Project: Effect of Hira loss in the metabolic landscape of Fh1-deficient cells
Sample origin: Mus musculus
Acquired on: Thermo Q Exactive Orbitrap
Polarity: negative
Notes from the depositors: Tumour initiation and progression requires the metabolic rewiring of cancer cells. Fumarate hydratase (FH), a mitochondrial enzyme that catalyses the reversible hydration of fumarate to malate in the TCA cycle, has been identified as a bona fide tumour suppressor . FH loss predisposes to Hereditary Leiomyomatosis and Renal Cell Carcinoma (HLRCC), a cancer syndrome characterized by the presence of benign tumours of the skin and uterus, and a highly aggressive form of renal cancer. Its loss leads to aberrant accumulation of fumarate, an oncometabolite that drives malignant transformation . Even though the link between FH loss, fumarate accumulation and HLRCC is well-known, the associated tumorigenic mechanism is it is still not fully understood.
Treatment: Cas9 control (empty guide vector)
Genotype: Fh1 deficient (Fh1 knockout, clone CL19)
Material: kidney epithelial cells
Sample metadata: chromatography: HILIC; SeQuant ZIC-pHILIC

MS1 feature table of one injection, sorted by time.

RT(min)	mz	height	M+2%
18.68	80.965	2.2e5	-
18.70	139.007	9.8e5	-
18.70	313.932	6.7e4	-
18.72	87.045	8.9e5	-
18.74	94.993	7.3e5	-
18.74	73.029	3.8e5	-
18.74	93.019	6.9e4	-
18.75	100.986	5.6e5	-
18.77	124.041	4.8e5	-
18.81	78.959	1.9e5	-
18.81	145.014	8.4e4	-
18.81	125.900	7.0e4	-
18.83	129.033	1.7e5	-
18.89	80.965	2.4e5	-
18.95	94.993	8.3e5	-
18.95	85.029	2.7e5	-
18.95	90.971	2.3e5	-
18.97	80.917	2.6e5	-
18.99	170.997	9.8e5	-
19.01	93.035	9.6e5	-
19.01	78.959	2.0e5	-
19.01	125.900	8.6e4	-
19.07	108.046	6.7e4	-
19.11	94.993	8.4e5	-
19.11	147.030	4.7e5	-
19.11	87.009	2.9e5	-
19.13	282.099	6.6e4	-
19.15	235.954	2.1e5	-
19.15	135.030	6.6e4	-
19.19	165.020	4.1e5	-
19.19	98.967	1.4e5	-
19.19	133.014	1.3e5	-
19.19	105.019	8.6e4	-
19.19	172.026	7.9e4	-
19.21	192.023	1.6e5	-
19.23	129.033	1.9e5	-
19.25	306.077	2.3e5	-
19.25	252.885	9.6e4	-
19.27	111.009	1.7e5	-
19.29	125.900	9.6e4	-
19.29	156.949	9.3e4	-
19.36	129.033	1.8e5	-
19.40	94.993	9.0e5	-
19.40	93.019	6.6e4	-
19.46	78.959	1.8e5	-
19.48	308.058	1.0e5	-
19.50	139.007	9.6e5	-
19.50	124.041	4.6e5	-
19.50	85.029	2.9e5	-
19.54	87.045	8.8e5	-
19.56	143.916	7.3e4	-
19.60	78.959	1.7e5	-
19.62	139.007	9.3e5	-
19.70	73.029	3.7e5	-
19.70	75.009	2.9e5	-
19.74	138.020	6.2e5	-
19.76	120.972	3.5e5	-
19.76	78.959	1.7e5	-
19.78	125.900	8.6e4	-
19.80	80.965	2.5e5	-
19.80	176.936	1.1e5	-
19.82	139.007	7.9e5	-
19.82	219.186	6.6e4	-
19.88	219.186	6.8e4	-
19.92	129.033	1.7e5	-
19.96	114.952	6.6e4	-
20.00	129.033	1.8e5	-
20.04	133.052	1.6e5	-
20.09	94.993	9.7e5	-
20.11	124.041	4.6e5	-
20.15	85.029	2.6e5	-
20.15	219.185	6.7e4	-
20.17	164.072	8.9e4	-
20.19	170.102	3.8e5	-
20.21	80.965	2.3e5	-
20.21	254.920	8.1e4	-
20.23	328.926	1.1e5	-
20.25	184.109	9.1e4	-
20.29	93.035	9.1e5	-
20.29	87.009	3.2e5	-
20.31	250.948	1.3e5	-
20.33	219.165	7.5e4	-
20.37	129.033	1.7e5	-
20.39	125.900	7.0e4	-
20.41	139.007	8.2e5	-
20.47	172.970	2.0e5	-
20.51	143.916	7.1e4	-
20.53	187.098	1.7e5	-
20.55	85.029	2.7e5	-
20.59	78.919	3.0e5	-
20.61	116.929	7.4e5	-
20.65	78.959	1.4e5	-
20.67	154.948	2.9e5	-
20.67	80.965	2.6e5	-
20.69	118.009	1.1e5	-
20.71	116.929	8.0e5	-
20.71	406.903	1.7e5	-
20.71	154.960	8.3e4	-
20.71	125.900	7.2e4	-
20.75	117.929	9.4e4	-
20.78	73.029	3.7e5	-
20.78	195.906	1.7e5	-
20.78	129.033	1.6e5	-
20.84	192.912	6.9e4	-
20.86	154.948	4.3e5	-
20.86	272.884	9.3e4	-
20.88	190.016	7.7e4	-
20.90	93.035	9.5e5	-
20.92	80.917	4.4e5	-
20.92	125.900	8.1e4	-
20.96	140.920	1.7e5	-
20.96	235.122	9.4e4	-
20.98	142.917	1.9e5	-
21.02	93.035	9.7e5	-
21.02	189.132	1.1e5	-
21.02	125.900	1.0e5	-
21.02	208.935	8.3e4	-
21.04	154.948	5.7e5	-
21.04	73.029	3.7e5	-
21.04	129.033	1.1e5	-
21.06	80.917	5.1e5	-
21.08	361.261	9.8e4	-
21.10	252.885	3.3e5	-
21.12	330.862	6.6e4	-
21.14	111.000	9.6e4	-
21.16	138.020	6.9e5	-
21.16	78.919	4.5e5	-
21.18	96.970	8.1e5	-
21.22	235.954	4.2e5	-
21.22	236.954	6.6e4	-
21.24	105.936	3.9e5	-
21.26	154.948	5.9e5	-
21.29	93.035	9.7e5	-
21.29	80.917	4.3e5	-
21.29	254.883	3.0e5	-
21.31	80.965	2.9e5	-
21.31	76.970	2.7e5	-
21.33	219.187	8.6e4	-
21.39	154.948	6.2e5	-
21.43	87.045	9.7e5	-
21.43	313.932	2.0e5	-
21.45	332.860	7.2e4	-
21.47	219.165	7.9e4	-
21.55	80.917	3.7e5	-
21.61	224.763	1.5e5	-
21.63	220.767	1.0e5	-
21.65	171.848	1.1e5	-
21.67	154.948	6.8e5	-
21.67	222.765	1.9e5	-
21.67	146.966	1.9e5	-
21.67	194.869	7.0e4	-
21.67	135.945	6.6e4	-
21.88	138.020	7.7e5	-
21.94	154.948	5.7e5	-
21.94	80.917	3.0e5	-
21.94	219.187	8.6e4	-
22.00	160.850	6.6e4	-
22.04	205.833	7.5e4	-
22.16	125.900	1.7e5	-
22.22	219.187	8.7e4	-
22.28	154.948	5.2e5	-
22.44	138.020	8.1e5	-
22.48	219.165	8.6e4	-
22.63	125.900	1.4e5	-
22.81	219.186	8.6e4	-
22.87	125.900	1.6e5	-
22.89	73.029	4.4e5	-
23.03	219.186	8.4e4	-
23.22	219.187	9.1e4	-
23.26	106.041	7.9e4	-
23.28	404.189	8.7e4	-
23.52	125.900	1.4e5	-
23.64	106.041	8.8e4	-
23.64	93.019	7.2e4	-
23.75	87.045	9.4e5	-
23.75	85.029	3.3e5	-
23.85	219.186	8.7e4	-
23.93	125.900	1.6e5	-
24.05	219.187	8.1e4	-
24.11	219.186	8.0e4	-
24.19	125.900	1.4e5	-
24.21	219.186	8.5e4	-
24.35	106.041	9.6e4	-
24.40	83.025	7.7e4	-
24.54	103.999	5.6e5	-
24.56	125.900	1.3e5	-
